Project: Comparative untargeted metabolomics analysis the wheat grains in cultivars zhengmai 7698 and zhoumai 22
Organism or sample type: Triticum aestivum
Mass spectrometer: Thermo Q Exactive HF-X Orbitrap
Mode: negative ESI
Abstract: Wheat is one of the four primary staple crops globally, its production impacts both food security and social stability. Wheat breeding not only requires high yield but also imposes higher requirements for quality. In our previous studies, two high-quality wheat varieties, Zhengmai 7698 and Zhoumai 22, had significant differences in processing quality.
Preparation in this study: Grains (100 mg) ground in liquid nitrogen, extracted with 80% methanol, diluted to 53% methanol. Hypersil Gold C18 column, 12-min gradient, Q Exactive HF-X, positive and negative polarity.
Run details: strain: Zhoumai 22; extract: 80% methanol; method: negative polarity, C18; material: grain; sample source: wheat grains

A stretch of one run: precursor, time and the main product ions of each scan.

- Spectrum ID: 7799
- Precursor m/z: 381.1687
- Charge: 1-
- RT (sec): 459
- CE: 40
|ProductMz|Relative intensity|
|---:|---:|
|157.0870|9|
|174.9577|11|
|176.9618|15|
|295.1922|18|
|301.0027|29|
|313.1862|100|
|313.2432|59|
|321.0012|9|
|340.9908|12|
|381.1740|40|
//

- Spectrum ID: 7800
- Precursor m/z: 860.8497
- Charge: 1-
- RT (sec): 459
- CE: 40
|ProductMz|Relative intensity|
|---:|---:|
|62.3951|16|
|80.2506|9|
|121.3103|10|
|215.8948|100|
|301.0075|20|
|774.3345|11|
//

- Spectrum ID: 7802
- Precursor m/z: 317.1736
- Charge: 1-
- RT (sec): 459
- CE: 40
|ProductMz|Relative intensity|
|---:|---:|
|112.9846|100|
|180.9724|11|
|214.9697|3|
|248.9617|3|
|317.1779|3|
//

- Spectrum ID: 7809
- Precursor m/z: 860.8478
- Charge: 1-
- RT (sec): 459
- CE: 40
|ProductMz|Relative intensity|
|---:|---:|
|62.3887|12|
|216.3431|100|
|300.9858|32|
|465.5875|11|
|571.4445|13|
//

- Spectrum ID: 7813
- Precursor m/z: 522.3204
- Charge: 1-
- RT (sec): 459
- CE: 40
|ProductMz|Relative intensity|
|---:|---:|
|78.9583|13|
|112.9844|85|
|113.9882|27|
|180.9745|19|
|213.8896|100|
|248.9606|29|
|249.9629|29|
|297.2433|88|
|317.9534|15|
|522.3198|65|
//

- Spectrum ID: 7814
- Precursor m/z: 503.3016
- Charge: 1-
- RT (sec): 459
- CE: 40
|ProductMz|Relative intensity|
|---:|---:|
|199.7801|16|
|213.7955|19|
|213.8326|25|
|213.8720|100|
|213.9106|34|
|213.9453|18|
|221.7420|36|
|221.7645|24|
|300.9706|19|
|435.3389|38|
//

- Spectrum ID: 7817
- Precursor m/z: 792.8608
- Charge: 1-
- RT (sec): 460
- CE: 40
|ProductMz|Relative intensity|
|---:|---:|
|64.9865|6|
|65.0710|6|
|84.0452|6|
|160.0178|7|
|214.2597|100|
|254.1535|7|
|301.0011|23|
|437.9973|6|
|562.1381|7|
//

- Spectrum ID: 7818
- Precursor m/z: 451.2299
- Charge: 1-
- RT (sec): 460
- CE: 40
|ProductMz|Relative intensity|
|---:|---:|
|78.9580|24|
|110.9748|100|
|112.9845|93|
|152.9948|67|
|178.9489|23|
|178.9647|49|
|300.9876|38|
|315.2540|83|
|337.2412|33|
|383.2425|68|
//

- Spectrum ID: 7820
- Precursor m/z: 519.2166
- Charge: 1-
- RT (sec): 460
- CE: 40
|ProductMz|Relative intensity|
|---:|---:|
|110.9745|100|
|112.9854|90|
|178.9488|45|
|178.9631|49|
|255.9374|22|
|300.9803|46|
|315.2593|81|
|337.2381|31|
|383.2465|85|
|478.9957|23|
//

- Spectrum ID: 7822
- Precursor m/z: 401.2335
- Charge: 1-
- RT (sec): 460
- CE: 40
|ProductMz|Relative intensity|
|---:|---:|
|98.0004|5|
|99.0084|13|
|112.9847|19|
|214.0245|60|
|214.0505|9|
|300.9808|14|
|333.2087|6|
|340.9866|6|
|381.0027|5|
|401.2326|100|
//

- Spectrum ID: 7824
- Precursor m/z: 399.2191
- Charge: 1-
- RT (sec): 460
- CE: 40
|ProductMz|Relative intensity|
|---:|---:|
|78.9585|6|
|214.0811|33|
|214.1073|7|
|290.9876|5|
|301.0012|11|
|301.2179|36|
|330.9850|5|
|353.1647|34|
|358.9954|5|
|399.2157|100|
//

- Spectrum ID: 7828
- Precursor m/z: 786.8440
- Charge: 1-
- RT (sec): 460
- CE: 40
|ProductMz|Relative intensity|
|---:|---:|
|68.9919|16|
|83.0682|18|
|134.8329|18|
|205.0719|20|
|215.9982|17|
|219.8427|100|
|300.9820|26|
|357.1897|19|
|365.8391|20|
|368.3029|21|
//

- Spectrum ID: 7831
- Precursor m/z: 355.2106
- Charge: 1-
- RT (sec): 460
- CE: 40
|ProductMz|Relative intensity|
|---:|---:|
|59.0127|72|
|216.0583|58|
|216.0850|74|
|218.9854|42|
|227.2040|23|
|287.2230|100|
|300.9803|21|
|314.9934|39|
|334.9981|36|
|355.2105|32|
//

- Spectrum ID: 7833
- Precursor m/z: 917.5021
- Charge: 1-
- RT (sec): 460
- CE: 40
|ProductMz|Relative intensity|
|---:|---:|
|67.9148|23|
|115.0995|23|
|139.0848|29|
|300.9954|100|
|442.0289|29|
|512.2260|24|
|551.8613|23|
|662.7760|29|
|708.1414|25|
//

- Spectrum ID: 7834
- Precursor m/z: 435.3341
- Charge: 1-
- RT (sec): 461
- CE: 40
|ProductMz|Relative intensity|
|---:|---:|
|107.1330|13|
|131.0818|86|
|173.1062|16|
|257.7773|14|
|301.0000|33|
|311.1315|16|
|374.9910|14|
|393.3188|15|
|414.9967|25|
|435.3370|100|
//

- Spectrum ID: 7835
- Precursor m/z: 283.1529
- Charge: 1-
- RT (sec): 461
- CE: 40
|ProductMz|Relative intensity|
|---:|---:|
|166.9944|9|
|169.1591|42|
|194.9891|11|
|214.9961|18|
|215.1649|100|
|216.9921|16|
|235.0028|8|
|239.2012|47|
|242.9901|14|
|262.9967|16|
//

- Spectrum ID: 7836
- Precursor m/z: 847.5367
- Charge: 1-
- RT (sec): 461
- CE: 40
|ProductMz|Relative intensity|
|---:|---:|
|78.9582|43|
|131.1305|41|
|221.7479|66|
|300.9369|39|
|301.0002|100|
|383.8105|37|
|500.1920|35|
|522.9243|32|
|538.6200|37|
|728.5458|33|
//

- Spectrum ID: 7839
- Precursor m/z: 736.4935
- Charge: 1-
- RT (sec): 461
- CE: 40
|ProductMz|Relative intensity|
|---:|---:|
|78.9579|71|
|96.9694|6|
|118.9706|4|
|152.9951|70|
|214.7518|40|
|214.7781|12|
|277.2174|75|
|279.2329|100|
|300.9831|15|
|736.4926|55|
//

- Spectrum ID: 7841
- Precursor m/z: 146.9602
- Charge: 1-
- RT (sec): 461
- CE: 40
|ProductMz|Relative intensity|
|---:|---:|
|62.3818|38|
|69.1206|22|
|118.9664|100|
//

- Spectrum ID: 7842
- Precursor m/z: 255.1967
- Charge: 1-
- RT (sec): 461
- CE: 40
|ProductMz|Relative intensity|
|---:|---:|
|71.0493|6|
|78.9580|6|
|92.9951|10|
|186.9400|21|
|194.9887|12|
|207.0088|7|
|213.9958|83|
|214.9927|24|
|235.0017|15|
|255.1999|100|
//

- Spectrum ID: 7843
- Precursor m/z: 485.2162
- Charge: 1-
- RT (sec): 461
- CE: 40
|ProductMz|Relative intensity|
|---:|---:|
|52.9996|6|
|213.9368|100|
|233.0089|6|
|273.2501|6|
|300.9909|25|
|373.2444|15|
|417.2298|48|
|439.2174|8|
|465.0017|8|
//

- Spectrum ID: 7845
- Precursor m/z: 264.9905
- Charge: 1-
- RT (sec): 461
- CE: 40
|ProductMz|Relative intensity|
|---:|---:|
|96.9589|100|
|112.9856|9|
|128.9962|2|
|176.9969|3|
|178.9922|10|
|214.9944|3|
|216.9884|16|
|224.9997|6|
|244.9871|12|
|264.9934|25|
//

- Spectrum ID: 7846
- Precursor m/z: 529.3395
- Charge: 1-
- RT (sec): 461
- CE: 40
|ProductMz|Relative intensity|
|---:|---:|
|59.0129|14|
|184.0238|8|
|213.8964|50|
|213.9226|100|
|233.1134|9|
|243.0869|8|
|263.0574|9|
|287.2627|10|
|300.9810|34|
|529.3371|59|
//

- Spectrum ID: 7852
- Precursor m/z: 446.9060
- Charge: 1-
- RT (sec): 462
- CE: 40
|ProductMz|Relative intensity|
|---:|---:|
|84.0751|1|
|118.9651|5|
|146.9604|46|
|160.9770|2|
|174.9305|3|
|174.9555|100|
|242.9181|1|
|242.9435|47|
|310.9301|8|
|360.6819|1|
//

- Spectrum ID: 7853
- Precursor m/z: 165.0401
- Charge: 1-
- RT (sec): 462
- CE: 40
|ProductMz|Relative intensity|
|---:|---:|
|74.9895|7|
|91.0208|3|
|93.0003|2|
|96.9684|2|
|108.9364|1|
|116.9948|1|
|136.9313|11|
|149.0086|100|
|149.0379|1|
|165.0400|31|
//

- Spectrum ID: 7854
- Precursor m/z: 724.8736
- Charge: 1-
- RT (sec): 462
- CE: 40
|ProductMz|Relative intensity|
|---:|---:|
|207.2045|43|
|300.9808|100|
|480.7867|52|
|540.9597|44|
|541.1487|48|
|677.4038|58|
//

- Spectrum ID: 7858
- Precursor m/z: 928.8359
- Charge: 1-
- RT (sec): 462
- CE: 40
|ProductMz|Relative intensity|
|---:|---:|
|97.9323|27|
|120.0443|26|
|140.1075|23|
|221.7604|46|
|300.9327|21|
|300.9934|100|
|311.7745|30|
|401.4240|27|
|458.4760|22|
|507.3461|26|
//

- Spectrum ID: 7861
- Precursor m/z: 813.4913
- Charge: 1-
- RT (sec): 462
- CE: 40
|ProductMz|Relative intensity|
|---:|---:|
|98.0868|12|
|124.1094|11|
|133.0134|12|
|226.8425|12|
|279.2357|27|
|300.9905|100|
|477.9893|12|
|710.2296|23|
//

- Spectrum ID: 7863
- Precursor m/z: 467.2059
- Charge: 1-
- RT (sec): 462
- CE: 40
|ProductMz|Relative intensity|
|---:|---:|
|110.1324|8|
|174.9582|17|
|300.9654|12|
|301.0072|40|
|301.2171|58|
|398.9701|10|
|399.2178|100|
|447.0028|9|
|467.2042|76|
//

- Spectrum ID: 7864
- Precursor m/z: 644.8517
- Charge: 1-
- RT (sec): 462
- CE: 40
|ProductMz|Relative intensity|
|---:|---:|
|238.0256|25|
|260.8192|25|
|300.9657|36|
|301.0074|100|
|500.5214|23|
//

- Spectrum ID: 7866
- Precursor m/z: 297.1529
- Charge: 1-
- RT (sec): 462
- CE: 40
|ProductMz|Relative intensity|
|---:|---:|
|92.9273|12|
|160.9747|29|
|183.0133|18|
|228.9916|12|
|235.2067|38|
|248.9980|9|
|256.9878|17|
|276.9876|19|
|279.1974|22|
|297.1571|100|
//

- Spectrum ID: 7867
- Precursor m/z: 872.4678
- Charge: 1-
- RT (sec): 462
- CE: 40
|ProductMz|Relative intensity|
|---:|---:|
|88.0040|19|
|112.9857|27|
|219.8195|19|
|300.9816|100|
|711.0118|25|
//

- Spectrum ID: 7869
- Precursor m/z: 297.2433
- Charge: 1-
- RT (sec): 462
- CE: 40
|ProductMz|Relative intensity|
|---:|---:|
|132.9813|24|
|160.9774|29|
|183.0115|38|
|197.0294|23|
|228.9922|25|
|235.2069|85|
|256.9869|28|
|276.9940|30|
|279.1973|41|
|297.2471|100|
//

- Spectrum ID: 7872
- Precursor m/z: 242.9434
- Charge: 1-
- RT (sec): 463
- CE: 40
|ProductMz|Relative intensity|
|---:|---:|
|118.9651|14|
|146.9602|74|
|160.9758|2|
|174.9553|100|
|197.1905|1|
//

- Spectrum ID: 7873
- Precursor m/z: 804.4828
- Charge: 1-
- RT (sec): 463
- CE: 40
|ProductMz|Relative intensity|
|---:|---:|
|78.9584|11|
|87.0053|7|
|110.9590|7|
|255.2329|40|
|281.2492|100|
|297.8377|10|
|300.9896|45|
|319.8729|7|
|595.6116|7|
|744.5658|11|
//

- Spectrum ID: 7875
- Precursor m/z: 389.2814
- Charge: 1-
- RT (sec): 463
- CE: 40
|ProductMz|Relative intensity|
|---:|---:|
|73.9213|4|
|164.1953|3|
|247.2066|22|
|290.2183|12|
|300.9727|18|
|301.0155|11|
|328.9903|5|
|348.9992|4|
|368.9911|7|
|389.2810|100|
//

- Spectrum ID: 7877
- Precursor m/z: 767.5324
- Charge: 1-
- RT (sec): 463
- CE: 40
|ProductMz|Relative intensity|
|---:|---:|
|107.9511|12|
|237.1584|13|
|255.2359|18|
|300.9909|100|
|548.9357|13|
|555.2526|16|
|709.9750|25|
//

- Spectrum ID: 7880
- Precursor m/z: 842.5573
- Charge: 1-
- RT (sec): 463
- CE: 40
|ProductMz|Relative intensity|
|---:|---:|
|126.0563|35|
|221.7563|66|
|279.2372|38|
|300.9751|100|
|301.0383|43|
|657.8823|41|
|671.5968|38|
//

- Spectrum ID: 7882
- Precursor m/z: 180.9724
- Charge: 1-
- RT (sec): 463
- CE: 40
|ProductMz|Relative intensity|
|---:|---:|
|59.0132|2|
|68.9953|1|
|71.0134|2|
|89.0234|2|
|101.0232|3|
|112.9615|1|
|112.9845|100|
|149.0086|6|
|151.0050|1|
|166.0263|2|
//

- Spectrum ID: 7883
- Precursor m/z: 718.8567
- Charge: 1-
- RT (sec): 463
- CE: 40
|ProductMz|Relative intensity|
|---:|---:|
|79.8951|13|
|89.0714|14|
|216.9575|100|
|300.9964|25|
|440.1119|13|
//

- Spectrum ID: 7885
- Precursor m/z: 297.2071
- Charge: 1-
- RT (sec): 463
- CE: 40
|ProductMz|Relative intensity|
|---:|---:|
|132.9813|10|
|160.9749|16|
|183.0118|25|
|213.8633|52|
|228.9921|12|
|235.2067|49|
|256.9871|14|
|276.9890|17|
|279.1967|24|
|297.2105|100|
//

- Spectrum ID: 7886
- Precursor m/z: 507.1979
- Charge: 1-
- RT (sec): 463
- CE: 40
|ProductMz|Relative intensity|
|---:|---:|
|68.0550|6|
|115.0038|6|
|166.9248|8|
|174.9581|7|
|214.1008|100|
|234.9145|7|
|300.9775|20|
|421.2048|13|
|439.2187|20|
|507.1996|61|
//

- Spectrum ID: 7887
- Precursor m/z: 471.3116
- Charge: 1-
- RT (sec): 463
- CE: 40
|ProductMz|Relative intensity|
|---:|---:|
|109.0659|25|
|143.0916|16|
|181.1050|17|
|300.9712|77|
|301.0146|51|
|427.3294|20|
|471.3107|100|
//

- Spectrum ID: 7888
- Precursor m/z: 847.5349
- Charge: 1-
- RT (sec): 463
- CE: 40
|ProductMz|Relative intensity|
|---:|---:|
|119.0285|10|
|173.1192|11|
|204.9870|10|
|215.0366|100|
|215.0629|28|
|300.9951|36|
|748.9645|10|
//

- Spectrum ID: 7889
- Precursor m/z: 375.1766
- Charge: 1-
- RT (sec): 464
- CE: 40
|ProductMz|Relative intensity|
|---:|---:|
|102.9557|100|
|112.9844|23|
|170.9458|14|
|238.9321|23|
|300.9757|7|
|301.0094|5|
|307.1889|51|
|334.9939|8|
|354.9911|5|
|359.0153|6|
//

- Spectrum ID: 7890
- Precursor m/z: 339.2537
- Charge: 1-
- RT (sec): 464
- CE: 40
|ProductMz|Relative intensity|
|---:|---:|
|96.9595|5|
|183.0123|4|
|216.0962|13|
|216.1225|14|
|250.9959|5|
|271.2280|100|
|278.9907|9|
|298.9992|9|
|300.9893|7|
|318.9831|6|
//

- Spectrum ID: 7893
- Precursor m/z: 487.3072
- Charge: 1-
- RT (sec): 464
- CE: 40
|ProductMz|Relative intensity|
|---:|---:|
|132.1245|16|
|301.0056|63|
|443.3256|37|
|487.3048|100|
//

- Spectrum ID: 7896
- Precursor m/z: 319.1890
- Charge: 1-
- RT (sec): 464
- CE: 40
|ProductMz|Relative intensity|
|---:|---:|
|112.9844|34|
|114.9889|19|
|216.9838|5|
|217.0086|18|
|238.9946|5|
|251.2045|7|
|271.1704|5|
|278.9908|8|
|298.9962|7|
|319.1894|100|
//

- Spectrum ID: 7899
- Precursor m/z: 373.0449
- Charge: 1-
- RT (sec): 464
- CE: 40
|ProductMz|Relative intensity|
|---:|---:|
|91.0210|41|
|146.9602|61|
|174.9551|100|
|225.0097|26|
|236.9517|25|
|300.9725|37|
|304.9125|67|
|305.1740|41|
|352.9935|28|
|357.0156|67|
//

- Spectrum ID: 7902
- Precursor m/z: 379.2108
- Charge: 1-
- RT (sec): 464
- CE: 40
|ProductMz|Relative intensity|
|---:|---:|
|118.9652|5|
|146.9602|49|
|160.9761|2|
|174.9554|100|
|214.9791|1|
|214.9855|1|
|242.9434|26|
|311.2233|1|
//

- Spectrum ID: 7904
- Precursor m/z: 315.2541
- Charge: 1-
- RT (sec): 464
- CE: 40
|ProductMz|Relative intensity|
|---:|---:|
|110.9746|16|
|150.9549|3|
|178.9473|5|
|178.9645|4|
|215.9829|4|
|216.0092|5|
|228.9927|3|
|297.2434|8|
|313.2430|3|
|315.2542|100|
//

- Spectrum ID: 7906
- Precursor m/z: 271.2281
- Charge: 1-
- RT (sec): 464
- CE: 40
|ProductMz|Relative intensity|
|---:|---:|
|202.9947|1|
|204.9919|1|
|225.2224|1|
|250.9965|1|
|253.2174|2|
|269.2163|1|
|271.2280|100|
//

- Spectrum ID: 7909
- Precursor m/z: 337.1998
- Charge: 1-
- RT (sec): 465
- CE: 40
|ProductMz|Relative intensity|
|---:|---:|
|96.9600|5|
|132.9792|6|
|214.0646|39|
|266.9891|5|
|269.2125|100|
|276.9899|5|
|291.1947|14|
|300.9661|6|
|301.0089|7|
|316.9878|7|
//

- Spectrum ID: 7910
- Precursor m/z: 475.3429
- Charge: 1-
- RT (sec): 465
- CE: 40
|ProductMz|Relative intensity|
|---:|---:|
|92.9006|9|
|112.9846|30|
|271.2280|29|
|300.9709|10|
|301.0053|14|
|339.2187|26|
|357.3194|14|
|395.3397|9|
|413.3466|12|
|475.3467|100|
//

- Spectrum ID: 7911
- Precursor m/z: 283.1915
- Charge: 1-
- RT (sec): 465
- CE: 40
|ProductMz|Relative intensity|
|---:|---:|
|166.9933|9|
|194.9889|12|
|214.9943|13|
|215.0743|77|
|215.1682|18|
|216.9914|21|
|239.2015|34|
|242.9884|13|
|262.9964|17|
|283.1954|100|
//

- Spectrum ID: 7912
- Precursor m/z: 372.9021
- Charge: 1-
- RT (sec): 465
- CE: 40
|ProductMz|Relative intensity|
|---:|---:|
|91.0211|39|
|146.9606|57|
|174.9554|100|
|208.9768|21|
|225.0095|31|
|304.9134|74|
|305.1761|20|
|312.9935|19|
|352.9911|19|
|357.0140|89|
//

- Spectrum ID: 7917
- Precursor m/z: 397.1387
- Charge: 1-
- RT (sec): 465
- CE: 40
|ProductMz|Relative intensity|
|---:|---:|
|90.9331|5|
|102.9564|2|
|146.9237|4|
|167.0871|24|
|192.9309|5|
|205.1607|3|
|300.9872|12|
|351.1711|9|
|381.1127|5|
|397.1387|100|
//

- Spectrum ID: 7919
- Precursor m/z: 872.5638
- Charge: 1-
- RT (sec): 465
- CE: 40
|ProductMz|Relative intensity|
|---:|---:|
|300.9844|100|
|331.2672|31|
|337.1345|37|
|364.0041|31|
|456.1191|34|
|601.4316|29|
//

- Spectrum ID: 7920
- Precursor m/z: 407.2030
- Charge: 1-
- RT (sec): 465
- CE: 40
|ProductMz|Relative intensity|
|---:|---:|
|112.9844|54|
|152.9965|14|
|214.7694|50|
|214.7963|46|
|271.2282|100|
|291.1960|9|
|300.9927|28|
|339.2159|44|
|339.2586|9|
|366.9944|15|
//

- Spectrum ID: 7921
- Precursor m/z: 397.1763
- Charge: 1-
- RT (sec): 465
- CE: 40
|ProductMz|Relative intensity|
|---:|---:|
|90.9332|14|
|102.9565|11|
|146.9237|13|
|167.0871|100|
|192.9303|10|
|205.1614|11|
|290.9916|8|
|351.1730|24|
|376.9912|9|
|381.1068|21|
//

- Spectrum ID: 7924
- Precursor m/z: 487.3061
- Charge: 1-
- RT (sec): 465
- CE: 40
|ProductMz|Relative intensity|
|---:|---:|
|213.9538|50|
|213.9953|75|
|214.0338|16|
|221.7542|29|
|221.7807|16|
|221.8148|19|
|301.0025|31|
|443.3203|17|
|446.9929|17|
|487.3083|100|
//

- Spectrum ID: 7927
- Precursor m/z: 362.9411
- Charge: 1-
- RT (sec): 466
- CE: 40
|ProductMz|Relative intensity|
|---:|---:|
|114.9878|19|
|130.9827|46|
|158.9777|100|
|209.1566|11|
|216.2628|12|
|226.9658|37|
|277.2175|30|
|294.2158|39|
|295.2278|83|
|316.1967|19|
//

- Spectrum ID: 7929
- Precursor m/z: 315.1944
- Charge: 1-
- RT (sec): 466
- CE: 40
|ProductMz|Relative intensity|
|---:|---:|
|110.9746|100|
|150.9550|18|
|178.9469|28|
|178.9637|28|
|228.9917|12|
|247.2094|13|
|266.9880|12|
|297.2424|28|
|300.9784|37|
|313.2437|15|
//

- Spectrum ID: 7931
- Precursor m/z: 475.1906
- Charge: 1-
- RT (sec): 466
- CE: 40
|ProductMz|Relative intensity|
|---:|---:|
|112.9843|39|
|156.0007|6|
|213.9214|100|
|271.2285|29|
|300.9864|27|
|306.9086|6|
|339.2154|26|
|357.3219|11|
|359.3361|9|
|413.3496|12|
//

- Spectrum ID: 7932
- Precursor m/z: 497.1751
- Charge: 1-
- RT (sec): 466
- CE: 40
|ProductMz|Relative intensity|
|---:|---:|
|89.0243|41|
|112.9768|25|
|112.9859|100|
|157.0126|24|
|180.9738|23|
|292.9888|16|
|293.2173|35|
|300.9722|19|
|301.0072|26|
|361.2055|48|
//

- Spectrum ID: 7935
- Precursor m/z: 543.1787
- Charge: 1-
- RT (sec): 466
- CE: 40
|ProductMz|Relative intensity|
|---:|---:|
|112.9843|100|
|221.7463|45|
|221.7680|23|
|226.9926|16|
|271.2318|44|
|301.0262|17|
|339.2191|46|
|340.9515|18|
|396.0757|16|
|475.3502|33|
//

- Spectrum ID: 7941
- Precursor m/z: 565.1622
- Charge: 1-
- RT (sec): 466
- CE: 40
|ProductMz|Relative intensity|
|---:|---:|
|89.0243|17|
|112.9846|100|
|157.0127|15|
|180.9736|17|
|214.0739|55|
|214.1001|79|
|292.9896|12|
|293.2186|17|
|300.9752|14|
|361.2074|21|
//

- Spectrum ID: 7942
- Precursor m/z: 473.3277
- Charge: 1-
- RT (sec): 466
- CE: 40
|ProductMz|Relative intensity|
|---:|---:|
|111.1184|11|
|112.9853|23|
|179.8595|10|
|258.7482|12|
|269.2149|15|
|300.9980|97|
|337.2021|20|
|473.3332|100|
//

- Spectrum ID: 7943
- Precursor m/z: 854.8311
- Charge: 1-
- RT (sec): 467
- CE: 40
|ProductMz|Relative intensity|
|---:|---:|
|114.8662|27|
|160.0737|26|
|170.0222|28|
|301.0013|100|
|444.9095|30|
|647.2106|30|
|754.3813|32|
|832.6712|32|
//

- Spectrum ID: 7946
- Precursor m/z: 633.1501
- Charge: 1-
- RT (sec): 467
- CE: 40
|ProductMz|Relative intensity|
|---:|---:|
|93.0242|29|
|174.9452|28|
|221.7532|64|
|221.7762|37|
|277.2680|31|
|300.9815|100|
//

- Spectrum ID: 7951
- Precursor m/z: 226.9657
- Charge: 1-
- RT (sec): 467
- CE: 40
|ProductMz|Relative intensity|
|---:|---:|
|86.9932|7|
|102.9874|13|
|114.9877|18|
|130.9827|83|
|140.9962|6|
|142.9929|9|
|158.9778|100|
|163.0001|8|
|178.9915|10|
|206.9863|10|
//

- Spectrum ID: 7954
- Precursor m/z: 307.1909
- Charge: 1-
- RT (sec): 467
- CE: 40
|ProductMz|Relative intensity|
|---:|---:|
|102.9557|100|
|112.9843|12|
|170.9432|9|
|238.9349|4|
|239.2039|3|
|266.9912|5|
|286.9962|3|
|289.1841|4|
|300.9981|11|
|307.1899|28|
//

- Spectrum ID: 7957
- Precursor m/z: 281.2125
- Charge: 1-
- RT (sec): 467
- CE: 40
|ProductMz|Relative intensity|
|---:|---:|
|102.9562|6|
|116.9956|6|
|164.9970|7|
|213.0013|6|
|221.7538|9|
|232.9856|10|
|240.9883|31|
|260.9993|20|
|278.7439|5|
|281.2158|100|
//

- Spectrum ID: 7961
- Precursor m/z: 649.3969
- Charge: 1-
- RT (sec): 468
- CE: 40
|ProductMz|Relative intensity|
|---:|---:|
|56.9275|23|
|68.9328|22|
|124.8619|26|
|162.8385|28|
|265.2245|28|
|300.9678|65|
|301.0096|100|
//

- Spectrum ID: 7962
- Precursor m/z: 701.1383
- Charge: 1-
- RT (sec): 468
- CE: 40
|ProductMz|Relative intensity|
|---:|---:|
|58.2304|22|
|62.5067|54|
|75.2195|22|
|76.7473|23|
|97.5345|22|
|300.9711|100|
|301.0127|53|
|528.3888|26|
//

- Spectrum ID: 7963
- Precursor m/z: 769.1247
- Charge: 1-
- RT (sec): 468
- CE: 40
|ProductMz|Relative intensity|
|---:|---:|
|78.9583|26|
|152.9960|21|
|241.9085|13|
|279.2325|100|
|293.8140|13|
|300.9756|84|
|301.0197|37|
|366.9093|13|
|463.6531|14|
|709.9799|38|
//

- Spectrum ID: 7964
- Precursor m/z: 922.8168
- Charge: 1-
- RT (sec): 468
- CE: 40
|ProductMz|Relative intensity|
|---:|---:|
|73.9905|29|
|293.1541|34|
|300.9894|100|
|528.9885|32|
//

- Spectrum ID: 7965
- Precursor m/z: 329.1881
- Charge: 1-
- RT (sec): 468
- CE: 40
|ProductMz|Relative intensity|
|---:|---:|
|90.9333|49|
|146.9241|31|
|171.1031|18|
|192.9296|28|
|240.9924|66|
|268.9862|40|
|288.9945|59|
|300.9968|63|
|308.9997|34|
|329.1868|100|
//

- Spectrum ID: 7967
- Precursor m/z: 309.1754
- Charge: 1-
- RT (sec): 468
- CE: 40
|ProductMz|Relative intensity|
|---:|---:|
|96.9590|46|
|104.9527|100|
|110.9757|18|
|204.9919|12|
|218.0671|18|
|218.0930|11|
|240.9924|9|
|241.1809|22|
|291.2012|14|
|309.1771|91|
//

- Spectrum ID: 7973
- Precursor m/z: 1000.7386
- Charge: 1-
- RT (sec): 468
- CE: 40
|ProductMz|Relative intensity|
|---:|---:|
|205.9195|10|
|214.9771|46|
|215.0033|100|
|223.1892|10|
|279.2333|72|
|300.9885|45|
|311.0141|13|
|1000.7412|71|
//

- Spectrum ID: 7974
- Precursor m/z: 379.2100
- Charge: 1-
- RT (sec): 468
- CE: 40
|ProductMz|Relative intensity|
|---:|---:|
|118.9651|6|
|146.9602|48|
|160.9759|2|
|174.9203|1|
|174.9318|3|
|174.9554|100|
|215.0482|4|
|242.9434|27|
|293.2161|2|
|315.1987|1|
//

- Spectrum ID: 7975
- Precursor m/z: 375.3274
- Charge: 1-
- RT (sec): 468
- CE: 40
|ProductMz|Relative intensity|
|---:|---:|
|102.9557|100|
|112.9847|23|
|170.9438|9|
|238.9317|20|
|300.9683|7|
|301.0084|8|
|314.9862|6|
|333.3174|5|
|354.9911|7|
|375.3274|97|
//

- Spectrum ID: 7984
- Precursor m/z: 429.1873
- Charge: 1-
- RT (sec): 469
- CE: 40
|ProductMz|Relative intensity|
|---:|---:|
|89.0232|23|
|110.9755|9|
|112.9845|100|
|113.0970|8|
|157.0115|28|
|225.0000|7|
|293.2119|41|
|300.9823|43|
|315.1939|41|
|361.2000|35|
//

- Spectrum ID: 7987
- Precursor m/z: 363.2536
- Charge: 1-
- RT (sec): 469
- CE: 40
|ProductMz|Relative intensity|
|---:|---:|
|130.9828|10|
|158.9777|22|
|183.1385|28|
|216.9061|6|
|226.9663|8|
|277.2173|16|
|279.1962|8|
|295.2279|100|
|317.2087|14|
|363.2556|7|
//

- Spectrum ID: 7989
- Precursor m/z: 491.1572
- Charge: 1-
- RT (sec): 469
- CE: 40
|ProductMz|Relative intensity|
|---:|---:|
|104.9545|12|
|146.9617|22|
|174.9425|12|
|174.9579|53|
|300.9754|58|
|301.0164|28|
|377.1653|100|
|416.6691|14|
|423.1773|22|
|471.0052|13|
//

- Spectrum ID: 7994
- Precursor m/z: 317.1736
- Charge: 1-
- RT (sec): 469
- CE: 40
|ProductMz|Relative intensity|
|---:|---:|
|112.9846|100|
|180.9726|11|
|231.1751|2|
|248.9601|3|
|299.1634|3|
|300.9818|1|
|317.1738|4|
//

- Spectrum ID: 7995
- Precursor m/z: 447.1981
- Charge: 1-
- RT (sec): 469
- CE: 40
|ProductMz|Relative intensity|
|---:|---:|
|112.9860|3|
|118.9652|4|
|146.9603|45|
|160.9776|2|
|174.9555|100|
|216.0463|7|
|242.9177|2|
|242.9436|44|
|300.9775|2|
|310.9310|6|
//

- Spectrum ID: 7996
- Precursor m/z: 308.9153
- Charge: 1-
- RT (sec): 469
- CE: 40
|ProductMz|Relative intensity|
|---:|---:|
|96.9590|39|
|104.9528|100|
|110.9761|16|
|172.9431|11|
|213.8585|98|
|240.9333|12|
|241.1805|35|
|288.9958|16|
|291.2007|13|
|301.0085|16|
//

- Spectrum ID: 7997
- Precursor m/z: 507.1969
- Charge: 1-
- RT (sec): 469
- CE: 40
|ProductMz|Relative intensity|
|---:|---:|
|115.0033|30|
|166.9249|18|
|174.9568|17|
|262.2627|13|
|279.2369|13|
|300.9786|100|
|301.0211|30|
|421.2064|16|
|439.2145|37|
|507.2009|74|
//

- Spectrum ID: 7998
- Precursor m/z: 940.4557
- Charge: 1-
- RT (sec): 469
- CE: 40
|ProductMz|Relative intensity|
|---:|---:|
|67.7276|6|
|92.2047|7|
|121.3933|6|
|214.4272|100|
|300.9939|28|
|698.8472|7|
//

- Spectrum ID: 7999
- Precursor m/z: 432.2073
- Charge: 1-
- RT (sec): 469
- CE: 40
|ProductMz|Relative intensity|
|---:|---:|
|112.9856|41|
|296.2339|28|
|300.9982|100|
|324.0930|11|
|349.2048|10|
|364.2250|37|
//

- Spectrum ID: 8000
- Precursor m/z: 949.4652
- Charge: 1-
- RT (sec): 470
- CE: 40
|ProductMz|Relative intensity|
|---:|---:|
|235.9575|54|
|235.9849|50|
|288.0099|48|
|300.9770|100|
|301.0139|92|
|692.2382|50|
//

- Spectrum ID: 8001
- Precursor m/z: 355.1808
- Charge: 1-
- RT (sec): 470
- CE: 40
|ProductMz|Relative intensity|
|---:|---:|
|190.9913|7|
|218.9848|11|
|221.7598|8|
|241.2178|7|
|287.2224|41|
|314.9872|8|
|325.1734|12|
|334.9985|15|
|353.1696|14|
|355.1801|100|
//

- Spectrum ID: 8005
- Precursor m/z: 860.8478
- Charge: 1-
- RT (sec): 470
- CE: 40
|ProductMz|Relative intensity|
|---:|---:|
|213.8259|100|
|213.8523|39|
|227.0430|9|
|300.9836|37|
|734.0637|8|
//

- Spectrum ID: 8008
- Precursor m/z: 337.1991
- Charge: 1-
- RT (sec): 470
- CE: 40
|ProductMz|Relative intensity|
|---:|---:|
|132.9795|7|
|225.0578|9|
|266.9883|9|
|269.0457|86|
|269.2122|100|
|276.9920|9|
|291.1987|21|
|296.9984|9|
|300.9845|15|
|316.9868|11|
//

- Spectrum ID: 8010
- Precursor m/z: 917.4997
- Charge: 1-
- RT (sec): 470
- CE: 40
|ProductMz|Relative intensity|
|---:|---:|
|129.1480|26|
|300.9872|100|
|310.0875|31|
|788.1990|31|
//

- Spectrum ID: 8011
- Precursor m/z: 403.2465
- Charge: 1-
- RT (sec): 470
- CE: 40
|ProductMz|Relative intensity|
|---:|---:|
|130.9440|15|
|247.2078|16|
|299.1644|22|
|300.9798|86|
|314.9885|14|
|317.1777|38|
|322.9967|17|
|382.9962|19|
|385.2425|20|
|403.2514|100|
//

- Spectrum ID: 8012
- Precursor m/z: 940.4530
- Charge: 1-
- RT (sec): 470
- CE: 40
|ProductMz|Relative intensity|
|---:|---:|
|221.7431|54|
|221.7633|33|
|300.9773|100|
|301.0254|40|
|311.0377|30|
|640.7733|30|
|710.6705|25|
//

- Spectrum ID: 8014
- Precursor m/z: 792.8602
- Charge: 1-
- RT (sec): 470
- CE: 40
|ProductMz|Relative intensity|
|---:|---:|
|86.9585|45|
|214.8682|47|
|217.9907|45|
|300.9840|100|
//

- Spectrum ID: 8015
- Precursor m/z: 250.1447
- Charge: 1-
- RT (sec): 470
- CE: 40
|ProductMz|Relative intensity|
|---:|---:|
|112.9846|3|
|113.9880|3|
|215.9148|1|
|215.9415|1|
|234.1127|1|
|250.1448|100|
//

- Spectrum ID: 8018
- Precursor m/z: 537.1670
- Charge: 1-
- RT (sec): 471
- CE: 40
|ProductMz|Relative intensity|
|---:|---:|
|112.9846|100|
|174.9571|17|
|248.9623|17|
|299.2009|11|
|300.9891|63|
|315.1995|21|
|333.2112|15|
|355.1851|22|
|401.1981|33|
|469.1803|20|
//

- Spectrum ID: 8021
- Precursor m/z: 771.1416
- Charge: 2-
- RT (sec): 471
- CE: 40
|ProductMz|Relative intensity|
|---:|---:|
|112.9845|6|
|152.9953|22|
|215.2499|20|
|215.2760|28|
|279.2324|100|
|280.2362|62|
|281.2475|13|
|300.9790|12|
|301.0137|5|
|1315.6604|5|
//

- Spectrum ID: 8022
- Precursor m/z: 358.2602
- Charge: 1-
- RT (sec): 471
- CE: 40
|ProductMz|Relative intensity|
|---:|---:|
|70.9610|14|
|82.9371|12|
|120.8535|11|
|153.9648|11|
|161.0026|13|
|215.8492|100|
|215.8752|28|
|275.6936|15|
|298.1873|12|
|300.9997|30|
//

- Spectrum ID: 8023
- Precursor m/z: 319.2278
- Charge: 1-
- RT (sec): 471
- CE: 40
|ProductMz|Relative intensity|
|---:|---:|
|112.9846|100|
|114.9887|62|
|215.8215|21|
|215.8605|27|
|221.7455|20|
|278.9892|22|
|298.9985|31|
|300.9700|14|
|301.1747|15|
|319.2312|73|
//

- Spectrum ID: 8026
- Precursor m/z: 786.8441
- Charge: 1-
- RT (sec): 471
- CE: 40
|ProductMz|Relative intensity|
|---:|---:|
|183.1770|7|
|213.7922|24|
|213.8178|100|
|300.9878|35|
|572.8989|7|
|594.9121|7|
//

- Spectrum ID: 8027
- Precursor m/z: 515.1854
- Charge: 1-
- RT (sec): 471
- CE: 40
|ProductMz|Relative intensity|
|---:|---:|
|112.9845|7|
|118.9661|3|
|146.9603|40|
|174.9554|100|
|242.9434|50|
|300.9677|4|
|301.0114|5|
|310.9308|16|
|378.9247|2|
|379.1881|6|
//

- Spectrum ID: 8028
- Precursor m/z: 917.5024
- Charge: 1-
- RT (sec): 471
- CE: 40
|ProductMz|Relative intensity|
|---:|---:|
|241.8640|30|
|300.9695|92|
|301.0128|100|
|303.1749|27|
|555.1610|27|
|709.7411|73|
|849.5256|33|
|888.2338|27|
//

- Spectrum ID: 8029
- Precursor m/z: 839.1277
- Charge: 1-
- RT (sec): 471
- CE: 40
|ProductMz|Relative intensity|
|---:|---:|
|149.9394|64|
|152.8320|62|
|300.9740|93|
|301.0052|100|
|417.2477|76|
|766.3433|67|
//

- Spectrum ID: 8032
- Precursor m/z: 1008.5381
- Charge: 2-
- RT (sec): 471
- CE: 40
|ProductMz|Relative intensity|
|---:|---:|
|208.9963|27|
|218.4052|28|
|255.2321|28|
|279.2325|100|
|300.9684|81|
|301.0110|99|
|709.7026|64|
|1398.6791|34|
|1497.4904|30|
|1535.9233|31|
//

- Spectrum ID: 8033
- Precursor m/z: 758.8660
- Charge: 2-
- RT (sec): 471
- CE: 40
|ProductMz|Relative intensity|
|---:|---:|
|131.2923|11|
|300.9937|100|
|433.8734|12|
|445.2592|13|
|458.1999|11|
|469.6954|13|
|617.5499|13|
|709.7037|35|
//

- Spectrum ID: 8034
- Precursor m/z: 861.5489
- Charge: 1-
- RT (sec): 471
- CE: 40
|ProductMz|Relative intensity|
|---:|---:|
|195.0837|40|
|221.7505|77|
|300.9592|72|
|301.0114|100|
|498.2459|42|
//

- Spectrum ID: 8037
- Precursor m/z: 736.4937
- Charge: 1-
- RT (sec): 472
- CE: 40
|ProductMz|Relative intensity|
|---:|---:|
|78.9579|62|
|96.9685|6|
|152.9951|74|
|158.0785|4|
|216.2735|5|
|277.2174|62|
|279.2331|100|
|300.9781|13|
|301.0325|4|
|736.4941|51|
//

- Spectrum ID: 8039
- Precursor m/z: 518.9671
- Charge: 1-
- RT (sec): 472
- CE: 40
|ProductMz|Relative intensity|
|---:|---:|
|110.9757|50|
|118.9926|36|
|150.9541|15|
|168.9884|75|
|178.9643|26|
|186.0772|16|
|218.9854|67|
|268.9830|83|
|300.9925|100|
|318.9846|53|
//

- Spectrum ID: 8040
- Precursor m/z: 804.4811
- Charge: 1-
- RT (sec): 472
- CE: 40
|ProductMz|Relative intensity|
|---:|---:|
|78.9584|11|
|152.9964|8|
|203.7852|7|
|214.9825|69|
|215.0088|30|
|255.2322|37|
|279.2335|10|
|281.2486|100|
|300.9943|24|
|744.5581|17|
//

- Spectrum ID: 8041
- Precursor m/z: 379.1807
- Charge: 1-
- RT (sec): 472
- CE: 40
|ProductMz|Relative intensity|
|---:|---:|
|118.9651|7|
|146.9603|51|
|174.9555|100|
|223.1341|5|
|242.9435|25|
|293.2127|16|
|315.1944|21|
|333.2047|6|
|340.0845|8|
|379.1791|51|
//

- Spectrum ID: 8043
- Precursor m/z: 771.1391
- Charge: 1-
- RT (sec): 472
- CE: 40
|ProductMz|Relative intensity|
|---:|---:|
|96.9688|22|
|152.9971|28|
|279.2327|100|
|280.2410|58|
|296.9479|19|
|300.9759|38|
//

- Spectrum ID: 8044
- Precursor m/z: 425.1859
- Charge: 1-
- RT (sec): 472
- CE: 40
|ProductMz|Relative intensity|
|---:|---:|
|112.9850|6|
|146.9608|6|
|160.9779|6|
|174.9564|8|
|209.0043|6|
|288.9378|6|
|300.9883|30|
|340.0902|14|
|379.1805|100|
|404.9969|6|
//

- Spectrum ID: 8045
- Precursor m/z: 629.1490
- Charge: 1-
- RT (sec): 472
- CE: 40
|ProductMz|Relative intensity|
|---:|---:|
|174.9568|59|
|188.0829|40|
|221.7590|64|
|300.9789|100|
|307.3303|33|
|315.1997|47|
|499.8571|33|
|599.0746|40|
//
